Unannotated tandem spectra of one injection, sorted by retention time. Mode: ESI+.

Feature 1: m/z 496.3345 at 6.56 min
87.0437 56
89.0581 58
133.9728 52
173.0470 58
198.9720 54
233.0175 60
236.8956 52
250.8720 58
261.1769 56
271.1510 65
273.1777 63
288.7880 49
310.9784 65
329.2085 49
336.1159 45
342.1758 49
365.8411 49
384.9326 54
413.0128 47
417.4232 54
418.0703 63
429.2195 45
435.0529 63
445.1089 74
447.7154 47
470.5046 76
493.9566 38
496.3294 999

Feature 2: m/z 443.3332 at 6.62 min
84.0455 108
133.0646 60
144.9872 70
145.0087 73
180.9870 92
203.8531 60
228.8871 51
238.9776 95
251.9702 63
272.8487 57
314.9854 105
317.0169 63
320.8353 54
320.9518 54
328.8780 76
348.9502 76
352.7958 54
356.1895 95
368.9145 63
394.7749 57
398.2359 92
398.9476 70
409.0893 101
410.1284 60
441.3776 98
443.3374 999

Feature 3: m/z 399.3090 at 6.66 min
108.9283 120
115.9598 999
133.9698 177
140.9731 91
151.9826 134
227.1401 93
227.9278 117
254.9273 163
287.9410 105
290.9557 96
316.9956 117
336.9895 313
346.9899 215
349.9939 93
351.9573 86
356.9962 700
357.9876 275
358.9998 105
366.0020 131
366.9974 889
367.9973 177
375.9685 110
377.0017 540
377.9930 148
378.9977 108
395.9658 127
396.9536 96
399.3062 629

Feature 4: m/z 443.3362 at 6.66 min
87.0464 55
90.9025 49
101.9505 58
115.9598 55
134.0882 44
135.0780 82
158.9631 64
201.9818 49
209.8525 87
270.9382 47
276.0917 49
284.9559 55
295.8577 75
309.0698 104
319.8127 78
332.8934 51
364.9339 47
395.1260 47
400.3014 78
403.1458 44
403.3135 60
409.2570 58
412.9794 78
420.2346 47
423.1005 53
441.2732 55
441.3438 60
443.3356 999

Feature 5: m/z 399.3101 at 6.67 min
113.9621 123
115.9604 999
131.9751 131
133.9688 476
168.0044 95
212.9183 70
228.9084 80
232.9167 72
254.9334 70
291.9939 70
311.9422 110
333.3266 78
335.9877 72
346.9894 91
347.9903 104
356.0028 85
356.9980 561
357.9976 214
358.9887 83
360.9116 85
365.9989 102
366.9981 326
368.0034 99
376.9989 273
378.0126 80
378.2255 95
397.3256 83
399.3085 664

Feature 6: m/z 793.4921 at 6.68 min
87.0437 60
120.0800 43
157.0879 46
227.0883 41
240.1430 41
242.2815 51
283.0202 60
297.1476 43
330.9522 46
354.0706 53
387.0739 45
458.6696 51
481.9798 45
583.9120 50
603.0129 46
619.1611 46
681.7333 43
700.9654 55
709.9150 46
725.1852 50
729.9256 103
733.8661 43
747.4944 78
748.1338 43
749.5032 88
789.5452 46
790.5746 88
793.4924 999

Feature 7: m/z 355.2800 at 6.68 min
74.9308 54
111.0638 78
144.9874 93
174.9017 81
182.1280 75
222.9148 66
224.0531 51
250.1255 90
261.8736 96
262.8461 93
265.2622 75
266.8997 75
275.8799 57
291.9685 72
295.8993 54
298.7900 54
313.2994 63
314.2922 60
327.8303 90
328.9697 72
329.8398 66
331.2972 129
332.2923 57
334.0972 96
355.2830 999

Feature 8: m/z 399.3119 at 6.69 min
100.9444 77
113.9644 143
115.9596 733
116.9590 77
132.9623 77
133.9682 296
159.9818 72
192.9961 107
212.9158 83
228.9113 130
245.9408 92
247.9335 170
253.8226 77
254.9231 92
335.9890 107
338.9806 124
347.0062 145
348.0048 92
356.9351 68
356.9930 234
357.9903 89
358.9918 85
366.9968 262
368.0017 83
375.9954 89
377.0014 513
379.3274 77
399.3122 999

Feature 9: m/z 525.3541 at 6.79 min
81.0297 77
89.0591 74
133.0871 80
149.9478 62
162.9807 72
171.0096 64
177.1074 69
186.1298 87
215.1407 128
237.9106 62
241.0524 74
242.2699 67
267.2605 67
270.9672 67
309.8603 64
313.1608 56
314.0359 56
328.2166 72
362.8116 62
386.1822 56
410.7466 62
443.8035 59
478.8062 62
481.2203 87
509.4042 126
514.8604 74
523.3522 59
525.3512 999

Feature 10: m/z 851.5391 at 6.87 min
117.9563 73
154.9909 86
159.1141 131
172.9053 73
173.1332 79
215.0019 70
226.1200 70
253.0990 70
287.1802 73
302.8513 79
335.0617 113
345.0713 79
357.2325 82
363.1563 79
384.1761 86
412.9908 98
457.0440 73
509.0067 76
642.4534 98
647.4006 101
695.8664 86
704.6964 76
800.4474 110
806.5490 150
847.5853 134
848.5657 89
849.5729 86
851.5335 999

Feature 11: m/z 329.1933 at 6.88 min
89.0633 361
118.9949 349
121.0116 759
132.9666 313
137.0063 602
153.0043 289
155.0024 301
171.0115 445
183.8617 277
191.9501 277
202.8714 385
207.1210 217
230.8654 313
239.1190 289
241.0918 277
244.8869 289
246.8546 277
251.1978 325
254.8856 253
262.8857 253
263.8159 241
295.2796 265
301.9159 337
307.1842 325
307.2157 999
307.9590 337
312.3246 241
327.2705 638

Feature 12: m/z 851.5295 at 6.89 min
87.0433 110
115.9598 66
117.0898 44
120.0784 43
187.1276 59
215.0453 46
227.9504 46
251.0734 39
278.0376 66
315.3503 46
329.2145 44
360.1942 50
389.2165 44
401.9849 43
523.8730 48
524.3209 46
585.8412 43
645.4285 44
670.3631 62
722.3976 53
747.5033 39
751.2410 48
783.1160 66
805.5401 59
808.0110 133
817.7410 64
847.5729 142
851.5310 999

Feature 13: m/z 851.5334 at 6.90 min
87.0448 62
90.9982 26
123.1222 35
133.9710 29
138.1402 29
186.0607 38
190.1689 30
198.0912 46
203.1235 50
296.1935 31
300.2725 38
337.2029 29
340.1176 34
437.3140 26
460.2496 35
468.0649 41
473.1790 28
486.3941 26
549.6353 41
561.4881 26
630.8738 28
643.4480 29
681.0156 31
689.4572 39
748.4940 36
805.5305 75
847.5679 59
851.5352 999

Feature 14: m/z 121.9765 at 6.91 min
81.9376 202
97.9465 45
98.9486 48
99.9476 495
103.9591 91
109.9408 68
111.9691 116
113.9639 999
115.9414 45

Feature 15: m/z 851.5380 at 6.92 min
87.0410 106
203.1262 44
241.1056 44
253.8417 73
282.0296 44
351.8891 51
393.9729 42
396.0366 40
495.2367 60
639.5548 49
647.4115 49
681.2597 46
703.4858 46
731.7063 44
745.4073 79
759.5446 48
760.5435 40
775.4595 44
778.5300 51
779.8366 40
799.3204 55
805.5313 132
806.5314 75
808.0452 44
847.5775 194
848.5865 132
849.4926 64
851.5325 999

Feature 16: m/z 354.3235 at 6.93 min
75.0256 287
99.0592 337
101.0459 437
109.1057 462
113.0957 300
118.0809 375
131.0811 287
161.1037 362
162.0563 350
183.0961 312
192.8834 337
235.2051 325
236.1468 337
240.8061 300
249.9639 437
255.0573 337
255.1376 287
270.8657 287
288.8361 350
313.2903 687
314.3029 387
315.9483 437
316.9294 637
319.0956 450
331.2988 999
333.3057 549
349.2878 312
354.3240 612

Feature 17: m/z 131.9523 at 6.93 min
86.0969 174
90.9038 35
90.9474 43
108.9147 96
109.9376 51
113.9605 51
116.0984 67
117.9489 67
121.9656 999
122.9690 188
125.9626 61

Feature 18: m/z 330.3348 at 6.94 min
112.9567 56
152.9473 68
187.8633 106
200.8702 81
217.0442 58
225.8428 53
226.9099 51
246.8658 53
264.8390 51
267.0654 83
282.8816 46
288.8111 43
289.2628 73
291.8929 63
305.9368 51
309.8294 66
310.3136 61
312.2169 71
328.1999 43
328.2758 73
330.3361 999

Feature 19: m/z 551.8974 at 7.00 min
81.0313 999
115.9606 442
117.0900 519
159.0703 577
175.1356 980
186.1310 711
193.1282 653
215.1457 519
236.8794 941
250.9834 538
269.0646 442
329.2001 480
426.1727 596
438.1342 807
446.8273 749
447.2979 596
456.6966 596
469.5111 577
476.4145 461
478.1478 442
485.8588 596
486.0902 711
491.7476 442
495.6577 730
504.6829 538
517.1027 461
534.7974 577
543.3803 538

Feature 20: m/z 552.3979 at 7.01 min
80.9463 333
117.0792 333
117.0947 818
156.0052 575
157.1020 515
186.1207 545
192.9390 348
215.1439 590
244.1733 636
251.1888 394
255.1616 348
263.1705 454
268.2529 394
281.1417 515
291.2195 999
297.8672 379
299.9595 379
378.8080 363
379.2652 636
381.1942 620
386.8227 469
408.9815 454
451.2667 363
493.2704 363
501.8999 545
523.9609 469
543.3470 575
543.3856 545

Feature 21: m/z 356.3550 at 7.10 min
80.9469 53
83.0861 53
100.0755 53
102.0277 65
113.0796 57
117.0561 74
125.1301 55
130.0714 51
132.0917 53
147.0802 57
163.1493 74
181.1970 125
191.1774 51
193.0432 88
212.2146 74
215.8677 51
242.2401 57
243.1289 65
268.2741 61
303.3044 74
321.3143 92
331.2975 121
332.9392 74
338.3400 999
339.3463 334
349.3000 51
354.3267 121
356.3509 86

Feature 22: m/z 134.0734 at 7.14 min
91.9025 71
92.9007 249
106.9241 120
123.9644 999
129.9222 71
134.0733 427

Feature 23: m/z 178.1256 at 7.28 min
119.0471 202
125.0000 74
128.9518 27
130.9996 39
135.9442 47
152.9669 48
160.9269 39
178.1245 999

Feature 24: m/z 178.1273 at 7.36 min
119.0497 203
121.0677 92
130.9648 59
131.0871 101
134.9565 45
150.9465 54
159.9449 45
162.1070 84
178.1235 999

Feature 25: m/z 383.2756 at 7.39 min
85.1006 25
95.0814 44
107.0886 67
131.9610 42
133.0845 52
205.1761 44
216.8504 29
234.0993 35
244.7349 30
250.0500 32
255.2121 38
262.1039 28
279.8350 30
298.9008 49
330.2901 36
336.3244 23
338.8481 25
341.0257 48
360.8820 42
379.9849 35
381.1594 29
381.1908 23
381.2689 33
381.3216 70
383.2784 999

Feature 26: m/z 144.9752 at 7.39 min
121.9657 999
131.9616 581

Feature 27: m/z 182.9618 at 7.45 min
83.0532 85
97.9684 443
112.9664 52
113.9528 94
128.0029 88
137.9630 66
138.9709 77
141.9591 999
143.0888 83
151.9548 58
153.9574 237
155.9702 187
156.9856 140
159.9447 80
159.9705 509
164.0645 52
169.9393 135
177.9547 168

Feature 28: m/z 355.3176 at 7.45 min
75.0239 163
77.0027 103
83.0841 70
95.0011 106
97.0473 90
99.0605 196
111.1183 100
113.0793 86
113.9636 80
117.0707 183
125.1326 86
127.0897 93
129.0739 86
174.1348 73
182.9237 70
263.8268 110
270.8376 86
295.2844 116
297.0929 90
297.2824 86
301.9627 139
313.2953 156
314.2921 149
331.3050 999
331.8272 90
332.3026 285
333.3052 96
353.2724 110

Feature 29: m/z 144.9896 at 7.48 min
121.9659 999
122.9705 33
131.9617 562

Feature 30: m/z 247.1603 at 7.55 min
124.0874 999
125.0692 91
165.1163 125
194.1344 81
203.1420 128
206.1346 66
206.9245 75

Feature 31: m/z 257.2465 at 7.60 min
81.0692 812
84.0886 375
85.0976 510
89.0618 312
95.0843 198
97.1021 250
127.0038 333
135.1090 239
139.1140 999
143.1020 229
146.9911 427
159.1393 416
164.1494 281
177.1160 250
177.1677 250
187.1792 437
187.8700 354
192.0721 281
199.8511 166
230.2457 250
237.2101 229
251.2329 312

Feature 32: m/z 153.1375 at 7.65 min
112.9665 55
153.1385 999

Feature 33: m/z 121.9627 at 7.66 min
99.9510 183
107.9463 40
111.9682 53
113.9656 145
121.9664 999

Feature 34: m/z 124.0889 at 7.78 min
99.9473 71
124.0883 999

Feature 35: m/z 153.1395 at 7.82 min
123.0581 68
128.9405 48
153.1384 999

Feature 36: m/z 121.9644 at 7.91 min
90.9474 53
103.9544 115
113.9668 32
121.9665 999

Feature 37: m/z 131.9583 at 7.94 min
86.0954 163
106.0668 63
118.9101 80
121.9657 919
122.9679 138
131.9611 999

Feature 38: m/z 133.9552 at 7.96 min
79.0529 53
100.9448 57
122.9704 48
123.9635 999

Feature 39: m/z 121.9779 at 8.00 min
90.9473 507
98.9432 353
113.9642 999

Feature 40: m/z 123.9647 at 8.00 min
82.9382 41
99.9476 52
123.9644 999

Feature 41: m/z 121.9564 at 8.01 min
82.9358 900
98.9487 766
109.9423 999

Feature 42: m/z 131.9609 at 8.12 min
86.0960 102
121.9657 999
131.9617 524

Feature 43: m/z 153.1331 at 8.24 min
134.0583 999

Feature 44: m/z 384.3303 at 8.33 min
93.0717 56
95.0844 133
100.0753 45
121.1022 59
124.0343 63
135.0267 77
164.9221 56
168.8680 56
230.8719 63
243.1195 40
283.1512 61
324.1975 50
338.3435 248
339.3503 52
350.3047 47
359.3318 36
368.2491 56
380.3452 45
382.3286 63
384.3314 999

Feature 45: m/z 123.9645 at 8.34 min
105.9523 42
115.9632 38
116.9602 60
123.9622 999

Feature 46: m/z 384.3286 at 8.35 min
87.0439 17
113.1343 21
147.1136 18
149.1339 20
172.0822 29
180.1728 19
200.1948 19
211.0174 18
243.8273 24
257.9787 22
285.9532 22
303.3019 20
303.8217 18
320.8092 17
321.3403 32
338.2856 21
338.3458 43
341.1998 39
344.3339 40
357.2171 14
362.7628 18
366.2883 13
367.1812 17
368.2964 14
384.3301 999

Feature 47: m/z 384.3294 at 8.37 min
83.0851 34
111.0582 34
116.1065 31
123.1128 30
125.0959 29
125.9508 30
256.0914 26
296.2929 21
338.3343 100
339.3455 22
340.3416 27
341.1949 25
350.3752 20
358.8832 37
364.3170 19
366.0532 34
381.6503 22
382.3072 20
384.3291 999

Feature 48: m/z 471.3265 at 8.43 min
171.0146 60
173.0543 76
175.0565 73
175.9126 93
213.8675 83
217.1885 56
219.0960 106
230.8698 90
248.2367 66
284.8054 106
300.7658 93
303.8321 106
333.0428 70
336.1153 70
363.1805 66
369.2185 53
377.1674 66
380.3097 66
389.7374 100
405.1393 53
456.3011 93
466.6508 60
468.4234 169
469.1248 53
469.2562 90
469.3715 76
471.3317 999

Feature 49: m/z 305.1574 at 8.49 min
101.0197 74
126.9447 144
159.1104 58
161.1007 61
197.1146 64
200.8583 58
218.8750 66
223.8820 66
246.0980 72
260.2360 96
262.8519 109
289.1277 90
303.1493 170
305.1577 999

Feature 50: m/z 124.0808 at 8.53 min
105.9504 999

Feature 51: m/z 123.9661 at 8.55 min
83.0613 40
100.9511 22
105.9488 31
115.9629 39
123.9636 999

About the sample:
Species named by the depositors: Homo sapiens
Mass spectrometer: maXis
Study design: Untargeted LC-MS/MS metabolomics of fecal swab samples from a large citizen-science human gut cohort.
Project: AmericanGut3K dataset
